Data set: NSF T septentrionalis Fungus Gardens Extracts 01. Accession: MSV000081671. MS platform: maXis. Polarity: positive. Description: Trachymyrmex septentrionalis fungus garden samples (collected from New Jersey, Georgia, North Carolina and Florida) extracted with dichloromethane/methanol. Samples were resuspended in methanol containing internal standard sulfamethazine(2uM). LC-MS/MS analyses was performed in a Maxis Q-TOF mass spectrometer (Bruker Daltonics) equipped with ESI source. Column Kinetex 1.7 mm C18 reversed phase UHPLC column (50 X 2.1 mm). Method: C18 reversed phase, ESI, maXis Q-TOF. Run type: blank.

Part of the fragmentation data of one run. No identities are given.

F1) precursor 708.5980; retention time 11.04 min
m_z = [589.526, 705.449, 579.357, 611.502, 411.328, 706.456, 453.221, 580.365, 692.491, 590.529, 705.521, 429.330, 375.302, 691.482, 437.217, 565.347, 412.322, 706.522, 523.469, 591.539, 612.501, 708.592]
intensity = [100, 90, 79, 71, 71, 63, 56, 52, 45, 41, 39, 38, 33, 32, 30, 28, 25, 24, 24, 21, 20, 19]

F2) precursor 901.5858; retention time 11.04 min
m_z = [591.257, 592.265, 623.277, 623.315, 901.587, 624.288, 563.254, 531.246, 593.260, 844.502, 899.706, 624.332, 532.240, 897.695, 558.257, 575.265, 418.241, 594.304, 899.970, 622.287, 625.288, 295.186]
intensity = [100, 34, 26, 23, 17, 16, 13, 9, 9, 9, 7, 7, 7, 6, 6, 6, 6, 6, 6, 5, 5, 4]

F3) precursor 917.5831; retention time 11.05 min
m_z = [639.277, 917.576, 579.259, 640.289, 641.298, 581.263, 580.263, 565.241, 355.067, 801.560, 799.612, 217.104, 638.274, 325.278, 522.279, 634.531, 913.131, 639.365, 432.936, 552.302, 789.969, 467.118]
intensity = [100, 85, 36, 31, 17, 17, 14, 13, 13, 13, 12, 12, 11, 10, 10, 10, 10, 9, 9, 9, 8, 8]

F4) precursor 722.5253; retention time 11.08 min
m_z = [705.501, 579.359, 706.499, 578.521, 580.363, 453.220, 707.507, 579.532, 577.517, 563.495, 646.486, 236.091, 590.423, 377.181, 549.492, 318.173, 454.233, 455.220, 195.001, 720.605, 304.160, 250.105]
intensity = [100, 50, 46, 23, 19, 16, 11, 10, 8, 8, 7, 7, 7, 6, 6, 5, 5, 5, 5, 5, 5, 5]

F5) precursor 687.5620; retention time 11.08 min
m_z = [564.500, 586.493, 687.562, 565.509, 589.509, 685.429, 563.513, 685.645, 587.490, 573.481, 590.515, 585.475, 575.512, 439.207, 564.639, 264.267, 233.240, 404.314, 252.244, 339.300, 377.313, 591.529]
intensity = [100, 79, 48, 37, 36, 31, 31, 20, 19, 18, 16, 15, 14, 14, 14, 14, 13, 13, 12, 12, 12, 12]

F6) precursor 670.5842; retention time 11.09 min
m_z = [385.303, 655.529, 550.494, 549.480, 572.474, 349.288, 559.477, 386.298, 371.290, 575.500, 517.330, 670.582, 369.282, 247.244, 351.271, 267.265, 352.301, 217.200, 367.309, 281.296, 551.481, 254.220]
intensity = [100, 49, 46, 45, 41, 36, 36, 36, 35, 29, 27, 22, 22, 20, 20, 20, 20, 19, 18, 17, 17, 17]

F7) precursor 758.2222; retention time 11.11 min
m_z = [299.063, 359.031, 355.076, 300.067, 239.092, 281.052, 415.034, 417.035, 360.033, 301.061, 344.979, 341.018, 356.078, 282.056, 285.008, 416.041, 225.041, 221.085, 725.532, 326.968, 361.022, 725.560]
intensity = [100, 69, 34, 34, 33, 31, 25, 20, 19, 19, 18, 18, 18, 15, 15, 14, 13, 12, 12, 11, 11, 10]

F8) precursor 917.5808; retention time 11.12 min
m_z = [639.282, 917.581, 579.261, 640.288, 580.264, 641.279, 552.272, 607.250, 565.249, 581.273, 638.272, 608.254, 885.548, 800.551, 521.269, 858.554, 799.544, 522.265, 800.613, 195.120, 352.168, 488.231]
intensity = [100, 89, 38, 30, 14, 14, 12, 10, 10, 8, 7, 5, 5, 4, 4, 4, 4, 4, 3, 3, 3, 3]

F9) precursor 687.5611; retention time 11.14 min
m_z = [564.510, 687.565, 586.489, 565.505, 589.528, 576.515, 590.532, 575.507, 591.524, 405.327, 577.484, 684.591, 170.995, 651.620, 685.428, 305.211, 364.319, 236.209, 525.266, 573.491, 368.305, 463.489]
intensity = [100, 71, 58, 57, 49, 42, 30, 27, 25, 24, 21, 18, 17, 15, 15, 14, 14, 14, 13, 13, 13, 13]

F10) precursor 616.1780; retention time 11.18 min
m_z = [357.069, 358.068, 356.071, 359.066, 287.006, 301.061, 239.095, 285.010, 286.009, 302.061, 300.065, 241.092, 240.096, 355.071, 421.993, 268.997, 402.985, 288.009, 420.991, 299.062, 403.982, 242.094]
intensity = [100, 83, 55, 51, 48, 47, 41, 40, 33, 32, 31, 30, 30, 29, 26, 26, 25, 24, 24, 22, 20, 17]

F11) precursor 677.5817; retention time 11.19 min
m_z = [563.500, 385.307, 349.282, 395.323, 564.503, 367.294, 377.318, 403.312, 378.297, 368.281, 674.562, 339.305, 350.266, 396.321, 235.203, 452.327, 663.564, 675.557, 675.602, 359.313, 263.244, 397.351]
intensity = [100, 98, 63, 62, 52, 43, 40, 36, 36, 31, 29, 23, 21, 18, 17, 17, 17, 16, 16, 15, 15, 14]

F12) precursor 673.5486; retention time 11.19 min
m_z = [673.548, 377.325, 655.558, 391.299, 559.478, 560.475, 551.495, 656.518, 359.310, 370.282, 350.292, 356.065, 671.590, 669.578, 550.494, 351.274, 377.267, 385.312, 573.490, 397.348, 457.253, 671.674]
intensity = [100, 13, 13, 12, 12, 10, 10, 9, 9, 8, 8, 8, 7, 7, 7, 6, 6, 6, 6, 6, 6, 6]

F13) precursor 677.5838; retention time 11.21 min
m_z = [385.302, 403.313, 564.504, 563.501, 395.323, 377.315, 349.288, 339.300, 674.552, 350.268, 368.281, 645.555, 367.297, 413.336, 378.299, 411.356, 239.237, 677.586, 359.302, 386.290, 663.573, 279.263]
intensity = [100, 77, 71, 55, 55, 49, 40, 39, 39, 35, 33, 33, 33, 32, 28, 24, 23, 20, 18, 18, 18, 16]

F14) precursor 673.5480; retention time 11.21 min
m_z = [673.547, 671.604, 652.578, 656.523, 559.470, 655.550, 657.537, 386.305, 374.279, 560.471, 669.934, 335.328, 671.513, 670.525, 368.299, 576.496, 381.234, 263.229, 400.260, 550.482, 386.346, 389.319]
intensity = [100, 15, 15, 14, 13, 12, 12, 12, 12, 11, 9, 9, 9, 9, 8, 8, 7, 7, 7, 7, 6, 6]

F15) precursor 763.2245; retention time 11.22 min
m_z = [299.062, 417.041, 300.064, 359.028, 705.495, 301.060, 360.022, 415.034, 361.024, 239.094, 225.042, 355.071, 416.038, 706.513, 282.054, 283.046, 357.067, 341.022, 429.090, 302.061, 281.057, 725.547]
intensity = [100, 69, 64, 57, 49, 48, 47, 38, 37, 35, 33, 32, 31, 31, 30, 29, 29, 29, 25, 24, 24, 23]

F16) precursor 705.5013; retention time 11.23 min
m_z = [703.558, 579.359, 705.505, 453.219, 589.517, 411.324, 580.360, 327.079, 563.508, 449.204, 589.473, 686.535, 611.509, 429.339, 393.316, 454.223, 564.511, 590.523, 685.539, 581.365, 443.350, 451.193]
intensity = [100, 91, 62, 54, 39, 23, 22, 16, 15, 14, 14, 14, 13, 13, 13, 12, 12, 10, 9, 7, 7, 7]

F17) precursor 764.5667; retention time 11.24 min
m_z = [705.502, 579.365, 762.500, 301.060, 361.024, 283.048, 360.030, 706.504, 727.482, 359.031, 362.025, 725.539, 299.064, 300.059, 302.066, 580.360, 357.075, 342.023, 726.547, 225.043, 417.034, 625.512]
intensity = [100, 89, 69, 49, 49, 48, 48, 46, 46, 40, 33, 33, 28, 28, 23, 23, 22, 21, 21, 20, 19, 19]

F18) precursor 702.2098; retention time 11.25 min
m_z = [579.356, 589.480, 327.078, 453.222, 590.499, 563.506, 589.520, 454.220, 360.030, 449.201, 359.032, 437.206, 685.548, 590.465, 429.092, 237.076, 580.368, 700.588, 285.008, 699.573, 686.548, 363.375]
intensity = [100, 42, 30, 22, 22, 21, 19, 18, 15, 14, 12, 12, 12, 12, 11, 10, 9, 9, 9, 9, 8, 8]

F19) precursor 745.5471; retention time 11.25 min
m_z = [195.001, 603.533, 549.487, 709.557, 631.519, 286.955, 743.674, 652.509, 602.495, 604.531, 710.530, 745.537, 709.640, 339.285, 477.183, 684.487, 196.005, 278.129, 600.512, 453.209, 288.165, 325.273]
intensity = [100, 60, 28, 25, 24, 24, 23, 22, 22, 22, 21, 21, 20, 20, 20, 19, 18, 17, 17, 16, 16, 16]

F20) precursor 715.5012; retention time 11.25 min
m_z = [577.520, 195.001, 523.473, 524.476, 525.485, 578.512, 603.486, 713.758, 399.303, 662.546, 563.513, 658.543, 196.003, 713.467, 283.278, 277.948, 578.558, 575.507, 355.073, 545.443, 475.237, 485.185]
intensity = [100, 63, 50, 24, 18, 18, 17, 15, 14, 13, 13, 13, 12, 12, 12, 11, 11, 10, 10, 10, 10, 10]

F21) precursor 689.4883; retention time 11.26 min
m_z = [687.567, 687.443, 575.508, 686.559, 579.364, 631.537, 228.107, 686.420, 632.523, 411.353, 195.123, 687.318, 589.515, 520.485, 673.550, 193.169, 392.301, 686.460, 267.126, 269.253, 411.006, 624.549]
intensity = [100, 34, 31, 25, 23, 22, 19, 19, 18, 18, 18, 17, 17, 17, 17, 16, 16, 16, 16, 16, 15, 15]

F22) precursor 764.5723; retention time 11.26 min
m_z = [706.506, 705.500, 579.359, 762.499, 727.476, 725.550, 299.062, 361.027, 279.078, 580.372, 283.047, 727.421, 417.034, 603.525, 625.520, 198.982, 239.096, 707.500, 300.062, 303.066, 626.530, 301.060]
intensity = [100, 98, 98, 97, 49, 47, 43, 42, 38, 38, 36, 36, 35, 34, 33, 33, 33, 32, 32, 28, 27, 26]

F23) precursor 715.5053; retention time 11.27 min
m_z = [195.005, 577.517, 523.470, 713.467, 578.515, 524.470, 265.243, 359.021, 658.556, 713.587, 683.571, 325.272, 475.229, 434.315, 657.562, 308.296, 713.543, 301.164, 682.560, 695.667, 195.065, 219.211]
intensity = [100, 79, 37, 31, 30, 17, 12, 10, 9, 9, 9, 7, 7, 7, 7, 7, 7, 7, 7, 7, 7, 6]

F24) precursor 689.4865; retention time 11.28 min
m_z = [687.560, 631.521, 589.530, 575.513, 669.540, 566.498, 687.672, 632.530, 575.482, 405.306, 255.229, 613.993, 339.297, 411.365, 377.323, 566.557, 565.346, 633.534, 620.522, 686.461, 450.197, 227.208]
intensity = [100, 59, 45, 31, 30, 23, 22, 21, 20, 18, 18, 18, 18, 17, 17, 16, 15, 15, 14, 14, 14, 14]

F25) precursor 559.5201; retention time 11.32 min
m_z = [559.521, 252.281, 556.549, 249.139, 557.494, 321.187, 287.003, 557.257, 358.070, 540.156, 556.264, 300.062, 511.359, 515.338, 431.901]
intensity = [100, 14, 11, 11, 11, 11, 10, 9, 9, 9, 8, 8, 7, 7, 4]

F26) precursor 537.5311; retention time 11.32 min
m_z = [282.281, 283.284, 281.293, 299.300, 191.958, 277.247, 223.076, 240.269, 322.272, 439.819, 496.391, 296.366, 519.504, 502.498, 537.536, 416.025, 341.354, 519.979, 281.155, 534.444, 326.963, 298.338]
intensity = [100, 24, 21, 7, 6, 6, 6, 6, 5, 5, 5, 5, 5, 5, 5, 4, 3, 3, 3, 3, 3, 2]

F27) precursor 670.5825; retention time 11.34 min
m_z = [367.289, 550.490, 385.310, 549.479, 349.285, 571.477, 404.312, 575.501, 403.325, 399.366, 368.282, 384.343, 651.572, 668.705, 252.235, 655.611, 414.315, 668.428, 670.577, 365.283, 347.362, 667.440]
intensity = [100, 86, 82, 79, 76, 61, 54, 54, 50, 48, 47, 46, 44, 44, 42, 42, 41, 41, 40, 39, 37, 37]

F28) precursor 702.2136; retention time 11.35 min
m_z = [579.357, 453.220, 327.075, 589.489, 590.482, 299.064, 580.375, 686.537, 299.091, 355.074, 685.427, 563.500, 699.566, 223.062, 700.569, 356.065, 594.380, 454.225, 686.450, 685.569, 235.035, 193.087]
intensity = [100, 58, 25, 21, 17, 15, 15, 14, 13, 12, 12, 11, 11, 10, 9, 9, 8, 8, 8, 8, 8, 7]

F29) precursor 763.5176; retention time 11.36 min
m_z = [705.503, 706.503, 579.363, 580.364, 453.220, 727.490, 286.018, 725.562, 726.562, 707.513, 221.079, 349.295, 482.389, 491.308, 725.522, 432.088, 510.293, 603.523, 235.200, 626.543, 434.441, 723.499]
intensity = [100, 50, 42, 28, 24, 15, 10, 9, 8, 7, 7, 7, 7, 7, 7, 7, 6, 6, 6, 6, 6, 6]

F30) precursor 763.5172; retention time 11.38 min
m_z = [705.499, 579.359, 706.507, 727.433, 625.511, 580.360, 707.517, 453.229, 355.063, 301.052, 343.015, 230.184, 417.035, 593.381, 603.543, 725.538, 476.988, 357.081, 761.493, 757.657, 621.404, 302.051]
intensity = [100, 60, 45, 22, 16, 16, 12, 12, 11, 11, 9, 9, 9, 9, 9, 9, 8, 8, 8, 7, 7, 7]

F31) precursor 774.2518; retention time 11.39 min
m_z = [355.068, 359.026, 299.062, 356.069, 223.065, 429.088, 357.066, 300.066, 341.022, 303.021, 373.080, 360.024, 281.052, 285.008, 372.098, 415.034, 226.050, 375.074, 430.094, 227.020, 358.067, 371.096]
intensity = [100, 53, 51, 42, 18, 18, 18, 18, 16, 14, 13, 12, 11, 10, 8, 8, 8, 8, 7, 7, 7, 7]

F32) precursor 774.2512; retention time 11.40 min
m_z = [355.069, 359.029, 299.062, 356.072, 285.011, 357.068, 429.090, 341.018, 223.064, 371.100, 360.029, 361.025, 300.065, 281.051, 267.001, 373.083, 225.044, 301.063, 239.097, 282.054, 374.079, 430.094]
intensity = [100, 43, 36, 32, 26, 18, 18, 14, 13, 13, 11, 11, 11, 10, 8, 7, 7, 7, 6, 5, 5, 5]

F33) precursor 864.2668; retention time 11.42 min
m_z = [355.071, 237.080, 299.061, 356.072, 359.028, 429.085, 371.098, 357.068, 360.030, 285.011, 341.015, 281.050, 415.041, 430.088, 223.066, 239.091, 225.042, 431.088, 361.029, 303.021, 301.056, 300.062]
intensity = [100, 47, 40, 36, 35, 28, 21, 20, 17, 17, 16, 15, 14, 11, 11, 10, 9, 9, 9, 9, 8, 7]

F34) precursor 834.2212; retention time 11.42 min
m_z = [355.071, 371.098, 359.031, 429.092, 341.016, 356.073, 223.062, 299.063, 705.499, 373.077, 374.082, 285.012, 288.059, 300.061, 225.051, 281.053, 303.023, 360.032, 297.080, 226.043, 357.063, 361.029]
intensity = [100, 33, 32, 31, 29, 27, 24, 22, 21, 21, 19, 17, 17, 16, 16, 13, 13, 12, 10, 10, 9, 9]

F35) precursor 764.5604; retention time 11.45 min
m_z = [705.503, 579.360, 706.503, 762.513, 580.360, 727.431, 727.491, 453.216, 725.543, 723.499, 603.527, 764.554, 707.509, 327.076, 574.888, 355.082, 724.505, 726.527, 761.843, 186.081, 679.480, 426.350]
intensity = [100, 67, 60, 48, 31, 31, 20, 19, 19, 16, 14, 12, 10, 10, 9, 8, 8, 7, 7, 7, 7, 7]

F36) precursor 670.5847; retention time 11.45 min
m_z = [385.309, 559.475, 403.314, 371.317, 349.282, 351.299, 370.319, 549.491, 368.310, 386.318, 391.286, 368.283, 350.276, 372.281, 667.557, 667.712, 331.211, 572.480, 668.554, 656.510, 366.311, 367.305]
intensity = [100, 72, 70, 64, 43, 41, 37, 35, 34, 34, 32, 32, 31, 29, 29, 24, 23, 23, 23, 23, 22, 21]

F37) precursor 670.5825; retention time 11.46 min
m_z = [385.306, 571.466, 572.470, 403.316, 349.284, 399.366, 668.445, 339.300, 549.488, 667.592, 367.304, 386.296, 387.305, 668.582, 370.318, 352.279, 657.520, 627.282, 540.462, 267.268, 232.213, 264.268]
intensity = [100, 64, 54, 48, 41, 38, 32, 31, 30, 30, 29, 28, 28, 27, 25, 22, 20, 19, 19, 19, 18, 17]

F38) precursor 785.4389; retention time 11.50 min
m_z = [727.485, 728.479, 783.654, 781.638, 725.542, 729.487, 440.358, 453.375, 285.009, 717.595, 782.751, 726.545, 421.245, 727.934, 783.756, 278.081, 739.390, 741.531, 428.284, 501.384, 487.337, 417.261]
intensity = [100, 75, 15, 13, 12, 12, 11, 11, 10, 10, 10, 10, 9, 9, 9, 9, 9, 9, 9, 9, 8, 8]

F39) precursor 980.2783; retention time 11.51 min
m_z = [299.063, 355.072, 359.022, 239.094, 415.036, 356.068, 369.119, 503.109, 360.036, 429.093, 431.087, 225.042, 281.049, 285.049, 223.061, 240.098, 298.098, 369.320, 651.654, 475.012, 300.061, 221.080]
intensity = [100, 49, 44, 38, 36, 34, 32, 31, 29, 28, 24, 24, 23, 20, 16, 16, 16, 15, 15, 15, 14, 13]

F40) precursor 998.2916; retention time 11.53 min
m_z = [355.071, 429.089, 371.104, 356.071, 299.060, 357.068, 359.030, 430.090, 373.085, 372.105, 445.123, 431.089, 360.028, 285.010, 341.015, 415.041, 223.064, 281.050, 297.086, 300.065, 239.092, 225.048]
intensity = [100, 46, 41, 36, 35, 32, 30, 27, 17, 13, 13, 13, 12, 12, 11, 11, 11, 10, 9, 8, 7, 7]

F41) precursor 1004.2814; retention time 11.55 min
m_z = [355.070, 357.068, 356.070, 359.029, 371.102, 431.087, 299.064, 373.095, 429.088, 430.092, 300.059, 372.102, 361.025, 358.068, 360.031, 432.086, 223.062, 301.062, 281.054, 341.019, 359.072, 374.093]
intensity = [100, 77, 58, 44, 39, 39, 38, 32, 32, 31, 24, 23, 22, 22, 20, 17, 17, 16, 15, 14, 12, 12]

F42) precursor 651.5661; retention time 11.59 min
m_z = [351.300, 352.292, 369.310, 651.576, 370.316, 397.341, 237.223, 387.318, 395.333, 388.327, 337.278, 333.291, 305.294, 355.297, 648.532, 371.313, 353.291, 265.261, 423.339, 238.228, 333.327, 649.591]
intensity = [100, 69, 66, 34, 31, 26, 17, 16, 16, 15, 13, 12, 11, 10, 10, 9, 9, 8, 8, 7, 6, 6]

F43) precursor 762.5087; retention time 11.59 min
m_z = [705.495, 727.426, 762.500, 725.545, 579.365, 706.509, 580.383, 198.975, 467.809, 449.208, 425.351, 453.223, 327.077, 723.506, 726.545, 325.163, 733.970, 641.432, 184.075, 299.060, 331.013, 729.421]
intensity = [100, 64, 55, 45, 39, 34, 32, 28, 27, 25, 23, 23, 21, 20, 16, 16, 15, 14, 14, 14, 14, 13]

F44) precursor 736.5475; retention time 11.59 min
m_z = [719.517, 579.363, 720.517, 599.496, 697.482, 593.379, 733.476, 577.515, 198.978, 708.541, 734.528, 195.006, 454.224, 549.503, 695.536, 620.388, 550.488, 198.997, 455.348, 299.267, 327.077, 732.589]
intensity = [100, 37, 35, 29, 29, 29, 23, 22, 21, 20, 20, 19, 18, 17, 17, 16, 15, 15, 14, 14, 14, 14]

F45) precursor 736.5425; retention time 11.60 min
m_z = [719.516, 593.382, 708.535, 599.497, 549.491, 577.520, 697.482, 579.366, 594.380, 697.535, 720.519, 734.670, 425.350, 733.583, 467.232, 468.293, 733.978, 572.444, 719.924, 721.544, 576.508, 734.472]
intensity = [100, 64, 53, 48, 40, 38, 38, 38, 30, 24, 24, 21, 21, 20, 20, 19, 18, 18, 17, 17, 16, 16]

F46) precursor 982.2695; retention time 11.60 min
m_z = [299.065, 355.072, 356.072, 429.092, 415.042, 225.040, 359.028, 281.047, 300.057, 503.101, 416.035, 341.019, 267.001, 239.100, 241.093, 430.096, 773.082, 492.045, 589.553, 208.031, 297.091, 432.089]
intensity = [100, 86, 52, 47, 47, 39, 32, 32, 28, 22, 21, 21, 20, 20, 19, 19, 17, 16, 16, 15, 15, 14]

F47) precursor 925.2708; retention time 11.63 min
m_z = [922.006, 355.072, 299.059, 923.016, 359.025, 357.049, 356.065, 923.717, 416.037, 286.010, 477.001, 637.097, 758.963, 445.126, 295.109, 474.999, 430.086, 922.104, 224.093, 478.963, 568.052, 713.137]
intensity = [100, 63, 26, 21, 18, 17, 16, 15, 14, 14, 13, 12, 12, 12, 12, 11, 11, 11, 10, 10, 10, 10]

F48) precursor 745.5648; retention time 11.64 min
m_z = [195.006, 742.501, 741.490, 549.496, 743.519, 603.537, 207.143, 743.580, 582.579, 742.577, 182.056, 546.525, 177.161, 233.235, 604.525, 196.106, 432.298, 745.571, 340.288, 571.465, 197.135, 317.214]
intensity = [100, 44, 27, 23, 23, 18, 15, 14, 13, 13, 12, 12, 12, 11, 11, 11, 11, 11, 10, 10, 10, 10]

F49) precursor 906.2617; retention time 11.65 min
m_z = [355.070, 429.086, 359.022, 239.091, 341.011, 299.061, 415.036, 430.093, 357.064, 302.059, 489.059, 356.073, 281.051, 225.046, 226.047, 360.042, 361.029, 903.566, 300.094, 491.065, 265.024, 315.102]
intensity = [100, 47, 42, 32, 29, 27, 27, 22, 22, 18, 17, 16, 15, 14, 14, 13, 13, 12, 12, 11, 11, 10]

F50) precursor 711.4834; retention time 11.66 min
m_z = [589.518, 611.497, 590.523, 394.291, 523.472, 412.330, 612.505, 411.321, 613.524, 282.287, 709.556, 708.584, 591.521, 591.374, 589.616, 709.621, 411.275, 459.246, 281.272, 375.308, 317.189, 672.678]
intensity = [100, 78, 45, 30, 23, 23, 21, 17, 17, 17, 15, 13, 12, 12, 11, 11, 11, 11, 11, 11, 10, 10]

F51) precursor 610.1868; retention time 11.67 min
m_z = [355.071, 356.070, 285.006, 357.076, 299.061, 399.011, 221.085, 373.074, 266.993, 306.378, 268.985, 608.515, 239.094, 286.011, 281.054, 303.014, 287.015, 530.528, 251.223, 282.291, 328.972, 607.593]
intensity = [100, 37, 35, 29, 28, 20, 19, 19, 18, 18, 17, 15, 15, 15, 14, 14, 13, 13, 13, 12, 12, 12]

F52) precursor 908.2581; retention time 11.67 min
m_z = [355.073, 299.062, 239.096, 429.098, 359.030, 357.064, 356.070, 361.031, 415.036, 225.045, 360.024, 295.106, 430.093, 341.020, 344.975, 358.076, 371.101, 300.059, 373.085, 241.089, 326.966, 416.048]
intensity = [100, 79, 60, 43, 41, 40, 35, 25, 22, 21, 20, 20, 16, 15, 14, 13, 13, 12, 12, 11, 10, 10]

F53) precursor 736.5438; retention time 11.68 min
m_z = [719.524, 720.527, 593.378, 594.385, 467.239, 579.351, 577.514, 733.470, 264.133, 580.361, 599.505, 549.485, 717.491, 325.159, 732.469, 414.224, 697.312, 217.117, 409.326, 593.591, 618.030, 720.693]
intensity = [100, 60, 50, 30, 28, 21, 14, 11, 11, 11, 11, 10, 8, 8, 8, 8, 7, 7, 7, 7, 7, 7]

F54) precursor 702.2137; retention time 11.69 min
m_z = [579.357, 453.220, 589.482, 589.521, 590.476, 449.205, 699.558, 359.023, 580.361, 437.211, 700.565, 377.183, 685.552, 356.072, 327.074, 223.067, 355.066, 255.222, 686.528, 285.016, 251.287, 343.041]
intensity = [100, 64, 56, 55, 50, 49, 35, 34, 26, 23, 22, 21, 20, 19, 19, 17, 17, 15, 15, 14, 14, 14]

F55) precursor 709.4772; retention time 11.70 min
m_z = [611.496, 706.445, 589.524, 707.600, 580.360, 590.526, 411.327, 612.510, 707.450, 705.461, 328.077, 412.330, 437.203, 393.318, 429.331, 454.228, 394.327, 283.260, 706.622, 579.359, 375.299, 327.084]
intensity = [100, 89, 84, 72, 51, 46, 39, 33, 30, 27, 27, 26, 25, 24, 23, 21, 16, 16, 16, 16, 15, 15]

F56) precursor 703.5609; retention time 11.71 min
m_z = [703.560, 579.361, 453.218, 449.201, 563.500, 589.479, 437.216, 327.081, 686.534, 590.478, 375.298, 341.023, 685.542, 701.564, 393.309, 411.330, 580.382, 699.570, 359.025, 356.069, 700.563, 564.517]
intensity = [100, 54, 21, 17, 16, 16, 10, 9, 8, 7, 6, 6, 6, 5, 5, 5, 5, 5, 5, 5, 5, 4]

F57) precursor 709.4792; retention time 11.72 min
m_z = [589.518, 706.448, 590.517, 611.508, 707.596, 706.494, 429.332, 411.318, 580.368, 454.222, 394.297, 375.305, 707.461, 412.337, 328.079, 579.368, 613.499, 612.492, 393.321, 690.560, 283.267, 428.225]
intensity = [100, 64, 52, 41, 38, 36, 36, 35, 35, 26, 21, 19, 17, 17, 16, 16, 15, 14, 14, 14, 14, 13]

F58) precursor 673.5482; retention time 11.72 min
m_z = [673.544, 559.472, 359.303, 656.531, 655.557, 594.382, 670.428, 670.582, 378.309, 658.522, 340.302, 455.190, 263.237, 234.739, 397.338, 311.299, 385.303, 541.481, 373.295, 379.305, 404.316, 393.290]
intensity = [100, 21, 12, 10, 10, 10, 10, 9, 8, 8, 8, 8, 7, 7, 7, 7, 7, 7, 6, 6, 6, 6]

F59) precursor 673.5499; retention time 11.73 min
m_z = [673.546, 670.582, 413.341, 559.460, 377.303, 656.535, 378.294, 551.503, 395.324, 560.471, 392.300, 563.490, 658.552, 351.281, 404.312, 203.145, 317.215, 643.602, 671.528, 184.073, 281.004, 469.026]
intensity = [100, 21, 17, 16, 16, 15, 15, 12, 11, 11, 10, 10, 10, 9, 9, 8, 8, 8, 8, 8, 8, 7]

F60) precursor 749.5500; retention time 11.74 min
m_z = [749.545, 413.348, 747.652, 709.540, 296.212, 571.485, 325.267, 710.535, 437.209, 746.546, 197.155, 258.169, 248.171, 649.542, 383.378, 369.218, 449.218, 249.123, 545.372, 551.496, 521.290, 197.010]
intensity = [100, 16, 11, 8, 8, 7, 7, 7, 7, 7, 7, 7, 6, 6, 6, 6, 6, 5, 5, 5, 5, 5]

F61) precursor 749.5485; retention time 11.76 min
m_z = [749.550, 413.351, 414.356, 706.460, 510.219, 746.668, 745.446, 746.508, 709.472, 377.245, 182.191, 747.647, 305.108, 589.517, 233.107, 713.559, 579.358, 677.486, 387.343, 408.309, 426.323, 539.435]
intensity = [100, 44, 35, 20, 20, 19, 17, 15, 15, 14, 14, 14, 13, 13, 13, 12, 12, 12, 11, 11, 11, 11]

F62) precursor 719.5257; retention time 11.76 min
m_z = [705.504, 579.360, 577.526, 195.004, 453.218, 593.376, 717.576, 580.367, 706.511, 717.465, 523.475, 578.515, 454.217, 579.526, 323.145, 177.000, 435.199, 291.179, 503.318, 461.194, 594.399, 561.504]
intensity = [100, 55, 47, 35, 23, 22, 21, 18, 16, 14, 11, 9, 8, 8, 7, 7, 6, 6, 6, 6, 5, 5]

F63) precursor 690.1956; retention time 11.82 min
m_z = [361.027, 362.027, 359.029, 360.030, 431.087, 357.067, 356.071, 343.017, 241.091, 342.022, 432.091, 344.015, 363.023, 358.067, 301.061, 240.096, 226.044, 687.564, 433.084, 239.094, 341.020, 355.071]
intensity = [100, 56, 49, 47, 35, 33, 32, 31, 29, 28, 26, 25, 22, 19, 19, 18, 18, 17, 16, 15, 14, 14]
